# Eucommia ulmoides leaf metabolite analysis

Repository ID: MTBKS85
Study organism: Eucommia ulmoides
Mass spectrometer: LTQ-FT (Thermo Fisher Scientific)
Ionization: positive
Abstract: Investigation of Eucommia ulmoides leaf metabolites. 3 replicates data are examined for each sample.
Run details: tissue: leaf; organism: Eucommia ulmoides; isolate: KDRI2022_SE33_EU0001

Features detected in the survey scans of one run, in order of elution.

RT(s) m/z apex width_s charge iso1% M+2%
422 557.219 2.4e5 8 - - -
422 599.193 2.2e5 6 - - -
422 499.214 1.8e5 8 - - -
422 587.230 1.0e5 8 - - -
430 611.266 5.3e5 11 1 32 4
430 611.241 7.7e4 9 1 34 -
431 376.038 1.1e5 11 1 19 -
435 373.147 3.6e5 21 1 15 -
435 368.192 1.8e5 19 1 19 -
435 723.305 1.0e5 15 1 43 9
435 701.323 1.0e5 13 1 38 -
435 351.165 9.4e4 17 1 16 -
464 407.043 7.5e4 16 1 15 -
465 615.036 1.1e5 54 - - -
469 261.108 8.4e4 22 - - -
477 261.108 1.3e5 23 1 11 -
477 376.038 1.2e5 34 - - -
477 378.035 1.0e5 371 1 17 38
499 376.040 1.1e5 7 1 18 3
541 376.038 9.5e4 18 - - -
555 376.038 9.7e4 23 1 18 -
583 453.122 8.6e4 6 1 15 -
587 376.038 9.9e4 18 1 20 2
588 332.134 7.9e4 10 1 10 -
603 376.038 9.3e4 13 - - -
635 376.039 9.1e4 14 1 21 2
690 376.038 9.6e4 60 - - -
701 376.039 8.0e4 7 - - -
730 376.038 9.3e4 17 1 19 -
753 512.188 2.1e5 8 1 18 -
753 376.038 1.0e5 24 1 19 -
785 408.150 1.5e5 9 1 10 -
785 413.106 1.4e5 10 - - -
786 376.038 1.2e5 23 - - -
788 368.192 2.0e5 19 1 3 -
794 373.147 3.5e5 19 1 15 -
796 701.323 8.4e5 11 1 30 6
796 723.305 4.1e5 13 1 36 9
796 718.350 2.4e5 13 1 30 7
796 351.165 1.9e5 17 1 16 -
796 701.291 1.4e5 11 1 36 -
796 701.311 1.2e5 11 1 34 -
796 723.271 9.8e4 13 1 34 -
801 595.271 3.6e5 12 1 31 4
801 245.113 1.6e5 9 - - -
806 489.219 1.1e5 6 1 29 -
808 609.281 2.3e5 321 1 37 -
808 245.114 2.1e5 15 - - -
810 376.038 1.1e5 34 1 21 84
810 497.234 7.9e4 10 1 18 -
812 810.416 8.9e4 297 1 36 -
818 593.256 1.3e5 11 1 31 -
818 371.132 7.6e4 11 - - -
821 717.259 8.1e4 13 1 31 17
821 810.918 7.4e4 305 - - -
825 364.160 3.9e5 13 - - -
829 245.114 6.3e5 8 1 7 1
829 489.219 3.2e5 10 1 27 -
829 245.111 1.3e5 15 1 12 6
829 621.251 1.2e5 36 1 36 -
831 591.240 3.9e6 12 1 22 3
831 591.217 5.8e5 12 1 22 3
831 245.109 2.0e5 15 1 8 4
831 613.223 1.8e5 15 1 29 -
833 245.113 6.4e5 15 1 7 1
833 937.369 1.2e5 12 1 43 -
835 919.359 7.6e4 11 1 40 -
840 885.300 8.8e4 23 2 78 -
842 715.243 7.2e5 64 1 33 2
842 603.290 7.8e4 40 - - -
844 715.208 1.3e5 62 1 34 -
844 311.113 1.3e5 19 1 13 -
856 370.119 9.6e4 20 - - -
858 311.113 1.4e5 20 - - -
858 715.230 1.2e5 60 1 33 -
858 376.038 7.7e4 14 - - -
864 364.161 1.0e6 48 1 14 2
864 710.288 6.5e5 42 1 23 -
864 369.116 6.1e5 64 1 17 2
864 364.151 1.8e5 60 1 15 -
864 712.235 7.7e4 52 - - -
866 710.254 1.3e5 46 - - -
866 364.157 1.2e5 56 - - -
866 369.106 1.1e5 55 - - -
866 376.038 9.2e4 14 - - -
868 365.164 1.5e5 48 1 7 -
868 710.274 9.7e4 56 1 25 -
872 365.165 1.1e5 8 - - -
874 693.261 1.5e6 54 1 35 7
874 675.250 5.0e5 54 1 24 -
874 657.240 4.2e5 51 1 40 9
874 693.229 3.1e5 51 1 32 7
874 477.176 2.8e5 49 1 27 2
874 639.229 2.0e5 52 1 22 -
874 459.165 1.7e5 49 1 26 -
874 311.113 1.6e5 22 1 15 -
874 621.219 1.4e5 51 - - -
874 675.220 7.7e4 49 1 26 -
876 693.248 2.0e5 51 1 40 10
880 329.123 1.1e5 24 1 14 -
